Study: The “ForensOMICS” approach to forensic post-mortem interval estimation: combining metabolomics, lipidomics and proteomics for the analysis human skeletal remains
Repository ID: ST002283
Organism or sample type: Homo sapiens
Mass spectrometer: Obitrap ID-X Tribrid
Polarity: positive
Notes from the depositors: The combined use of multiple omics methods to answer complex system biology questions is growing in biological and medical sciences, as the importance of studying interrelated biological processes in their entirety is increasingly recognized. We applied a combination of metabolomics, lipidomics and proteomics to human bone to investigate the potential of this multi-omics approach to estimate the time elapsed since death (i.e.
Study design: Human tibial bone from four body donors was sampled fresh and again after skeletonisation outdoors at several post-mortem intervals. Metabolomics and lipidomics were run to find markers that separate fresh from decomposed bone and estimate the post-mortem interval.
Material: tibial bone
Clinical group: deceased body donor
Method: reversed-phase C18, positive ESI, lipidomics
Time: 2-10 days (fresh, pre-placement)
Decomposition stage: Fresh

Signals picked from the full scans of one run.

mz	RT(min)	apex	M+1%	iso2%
873.6786	7.77	1.5e6	61	-
731.5430	7.77	1.2e6	-	-
786.6403	7.77	8.4e5	-	-
549.4522	7.77	8.3e5	-	-
569.0696	7.77	7.5e5	-	-
594.5095	7.78	2.7e6	43	-
573.4877	7.78	1.2e6	58	-
651.4558	7.78	1.2e6	-	-
866.5987	7.78	8.2e5	-	-
896.7509	7.79	3.0e6	55	-
752.6396	7.80	1.8e6	38	-
829.6793	7.80	1.5e6	50	-
764.6034	7.80	1.4e6	50	-
597.7513	7.80	9.3e5	-	-
670.5617	7.80	8.2e5	-	-
636.5565	7.80	7.7e5	-	-
929.7402	7.80	7.0e5	-	-
666.1315	7.80	6.4e5	-	-
724.6090	7.81	2.9e6	44	-
810.6811	7.81	2.5e6	51	-
757.5586	7.81	1.4e6	64	-
748.5836	7.81	1.3e6	52	-
613.4801	7.81	1.0e6	-	-
880.7577	7.81	1.0e6	-	-
998.8212	7.82	1.2e6	61	-
970.7403	7.82	1.1e6	-	-
813.6630	7.82	1.1e6	-	-
1026.8508	7.82	1.0e6	52	-
616.9598	7.82	9.4e5	-	-
827.5984	7.82	9.1e5	-	-
1003.7759	7.82	7.4e5	-	-
812.6162	7.83	2.1e6	68	36
825.6977	7.83	1.9e6	-	-
753.4717	7.83	1.2e6	-	-
554.0593	7.83	1.0e6	-	-
888.1106	7.83	1.0e6	-	-
932.7901	7.83	8.5e5	58	-
598.0860	7.83	7.7e5	-	-
628.4635	7.83	7.6e5	-	-
924.6406	7.83	7.0e5	-	-
834.6450	7.84	3.0e6	55	-
878.7424	7.84	2.2e6	-	-
836.6978	7.84	1.7e6	76	-
803.6629	7.84	7.1e5	-	-
546.5246	7.85	1.0e6	-	-
901.7057	7.85	6.5e5	-	-
564.5350	7.86	1.9e6	-	-
906.7733	7.86	1.7e6	73	-
558.4168	7.86	1.0e6	-	-
974.7997	7.87	3.3e6	55	-
990.7958	7.87	3.1e6	63	-
808.6663	7.87	3.1e6	-	-
812.6576	7.87	1.7e6	-	-
774.6008	7.87	1.5e6	63	-
879.7460	7.87	1.4e6	-	-
849.6988	7.87	9.1e5	-	-
903.7448	7.87	8.2e5	-	-
930.7735	7.87	6.7e5	-	-
745.6221	7.88	3.0e6	31	-
744.5875	7.88	2.2e6	-	-
651.1216	7.88	1.1e6	-	-
668.9840	7.88	8.2e5	-	-
493.6511	7.88	7.7e5	-	-
612.7606	7.88	6.8e5	-	-
779.0486	7.88	6.7e5	-	-
757.0359	7.88	6.5e5	-	-
554.3935	7.90	7.1e5	-	-
538.0113	7.91	7.1e5	-	-
815.5997	7.93	7.2e5	-	-
706.4952	7.94	2.7e6	-	-
707.4948	7.94	2.0e6	-	-
797.6527	7.94	2.0e6	-	-
751.5537	7.94	1.6e6	62	-
731.4911	7.94	9.9e5	53	-
784.6296	7.95	3.0e6	59	-
468.3900	7.95	2.4e6	25	-
722.5267	7.95	2.1e6	60	-
644.4947	7.95	2.0e6	-	-
861.6687	7.95	1.7e6	-	-
607.3910	7.95	1.6e6	62	-
672.5401	7.95	1.4e6	35	-
721.5074	7.95	1.4e6	-	-
1170.8563	7.95	8.2e5	-	-
866.5992	7.95	8.0e5	-	-
685.5423	7.95	7.8e5	-	-
628.4991	7.95	7.6e5	-	-
1199.8394	7.95	7.1e5	-	-
800.6224	7.95	7.0e5	-	-
601.4702	7.95	6.7e5	-	-
537.3953	7.97	9.3e5	-	-
750.5199	7.97	8.8e5	-	-
848.6601	7.98	1.7e6	41	-
684.5401	7.98	1.3e6	-	-
731.9604	7.98	9.7e5	-	-
909.6230	7.98	8.2e5	-	-
672.4899	7.98	7.1e5	-	-
775.9867	7.99	6.9e5	-	-
560.4706	8.00	3.5e6	37	-
722.5946	8.01	1.7e6	55	-
880.6854	8.01	1.6e6	-	-
